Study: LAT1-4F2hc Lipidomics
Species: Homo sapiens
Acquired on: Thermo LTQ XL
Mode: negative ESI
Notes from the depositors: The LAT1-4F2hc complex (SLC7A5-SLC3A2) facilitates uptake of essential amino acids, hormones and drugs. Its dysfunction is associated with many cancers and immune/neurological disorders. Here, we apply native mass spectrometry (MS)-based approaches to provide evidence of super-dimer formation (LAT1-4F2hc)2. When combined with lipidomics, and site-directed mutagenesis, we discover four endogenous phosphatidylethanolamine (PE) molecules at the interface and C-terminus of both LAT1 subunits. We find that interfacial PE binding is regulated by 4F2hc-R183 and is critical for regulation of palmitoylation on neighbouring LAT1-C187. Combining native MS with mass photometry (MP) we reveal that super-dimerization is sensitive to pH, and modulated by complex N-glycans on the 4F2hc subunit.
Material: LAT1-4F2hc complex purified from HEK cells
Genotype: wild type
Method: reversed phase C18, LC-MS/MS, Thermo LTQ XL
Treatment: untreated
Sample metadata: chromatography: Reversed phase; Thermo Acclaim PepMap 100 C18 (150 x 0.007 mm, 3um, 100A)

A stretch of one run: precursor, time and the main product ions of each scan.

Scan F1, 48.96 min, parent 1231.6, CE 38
1163.6(66) 1185.5(100)

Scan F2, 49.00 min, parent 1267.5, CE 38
1053.6(50) 1145.6(34) 1199.3(28) 1204.2(25) 1223.3(30) 1236.7(24) 1237.7(100) 1244.1(27) 1248.6(40)

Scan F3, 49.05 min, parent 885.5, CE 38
699.9(7) 823.7(8) 824.7(8) 839.0(22) 839.6(100) 841.1(15) 853.3(13) 854.2(14) 855.1(7) 862.5(14) 863.5(15) 866.3(10) 867.2(19) 868.1(7) 870.1(8) 870.8(7) 875.7(51) 877.1(8)

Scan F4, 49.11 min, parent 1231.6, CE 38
1016.7(2) 1163.5(66) 1185.5(100)

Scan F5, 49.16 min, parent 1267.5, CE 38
913.6(26) 1004.7(25) 1086.6(30) 1095.8(40) 1145.4(23) 1160.1(26) 1189.7(67) 1195.3(50) 1209.9(60) 1215.1(23) 1221.5(24) 1231.2(51) 1232.9(59) 1237.2(71) 1245.8(40) 1248.9(52) 1249.7(100) 1253.0(50)

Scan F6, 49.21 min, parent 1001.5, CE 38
820.8(15) 821.5(100) 822.6(29) 839.3(36) 840.6(26) 853.5(7) 899.1(9) 913.0(7) 932.5(6) 938.4(8) 956.5(11) 957.3(17) 966.3(13) 971.3(8) 982.5(10) 983.6(26) 986.0(9) 988.8(12)

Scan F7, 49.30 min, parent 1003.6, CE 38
643.6(13) 659.8(7) 661.4(17) 662.6(10) 679.5(21) 821.3(5) 822.5(24) 823.5(100) 824.5(36) 840.5(21) 841.5(56) 842.5(24) 922.2(7) 972.8(8) 976.4(14) 983.0(7) 984.6(12) 985.8(13)

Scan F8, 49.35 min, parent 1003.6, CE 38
643.4(6) 644.5(5) 661.6(14) 662.6(5) 679.1(8) 679.7(16) 822.6(38) 823.5(100) 824.5(31) 840.7(25) 841.5(59) 842.5(23) 923.0(5) 959.0(7) 967.6(9) 984.9(8) 985.9(5) 987.8(6)

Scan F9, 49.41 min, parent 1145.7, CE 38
785.6(15) 803.4(22) 821.5(20) 949.3(17) 965.4(100) 966.6(64) 983.6(64) 984.6(24) 1082.9(19) 1102.4(16) 1109.7(19) 1114.1(14) 1115.2(27) 1122.0(29) 1123.5(70) 1125.5(21) 1128.5(13) 1130.1(47)

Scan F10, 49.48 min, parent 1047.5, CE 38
854.5(46) 855.5(18) 908.0(8) 910.7(18) 911.7(9) 974.5(7) 978.3(8) 979.5(8) 986.8(32) 987.7(13) 1001.5(100) 1002.6(18) 1003.5(9) 1007.8(6) 1026.7(6) 1028.4(46) 1029.4(7) 1030.2(11)

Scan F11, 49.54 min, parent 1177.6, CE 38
767.4(7) 821.5(9) 839.4(8) 983.4(5) 996.9(10) 997.6(22) 998.7(5) 1001.5(72) 1002.6(19) 1015.0(8) 1015.6(38) 1016.5(18) 1115.6(7) 1117.6(7) 1118.5(6) 1159.0(15) 1159.6(100) 1160.5(54)

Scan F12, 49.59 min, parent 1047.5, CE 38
854.6(11) 855.6(6) 896.6(10) 910.3(5) 985.9(7) 986.5(19) 987.5(10) 1001.5(100) 1002.7(9) 1004.5(4) 1008.9(8) 1014.1(8) 1026.0(7) 1028.6(9) 1030.1(10) 1030.7(5) 1032.2(10) 1032.9(17)

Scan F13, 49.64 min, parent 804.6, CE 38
529.3(2) 598.4(1) 658.3(2) 717.4(1) 725.1(1) 736.9(1) 744.0(20) 744.6(100) 760.3(2) 762.5(2) 774.6(5) 775.3(2) 777.3(2) 782.2(2) 786.7(9) 787.8(1) 790.5(2) 795.1(2)

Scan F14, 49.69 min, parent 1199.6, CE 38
1163.5(100)

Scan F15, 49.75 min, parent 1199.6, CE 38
1163.5(100)

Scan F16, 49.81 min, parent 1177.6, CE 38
767.4(14) 821.3(10) 822.8(4) 839.4(10) 997.5(24) 1001.5(64) 1002.6(15) 1015.5(54) 1016.6(15) 1057.6(6) 1115.3(6) 1116.5(6) 1133.6(6) 1157.9(4) 1159.0(24) 1159.7(100) 1160.6(53) 1161.9(4)

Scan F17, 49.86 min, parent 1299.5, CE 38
772.3(46) 1063.8(45) 1123.1(28) 1212.2(34) 1213.2(33) 1255.4(71) 1279.3(47) 1281.8(67) 1288.0(100)

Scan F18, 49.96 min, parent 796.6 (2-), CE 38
483.2(27) 652.8(35) 723.4(46) 727.9(29) 728.6(56) 738.9(53) 744.7(67) 752.3(56) 759.9(55) 766.2(100) 766.8(56) 768.5(29) 774.8(61) 776.5(67) 778.5(62) 785.0(61) 787.0(34) 931.1(44)
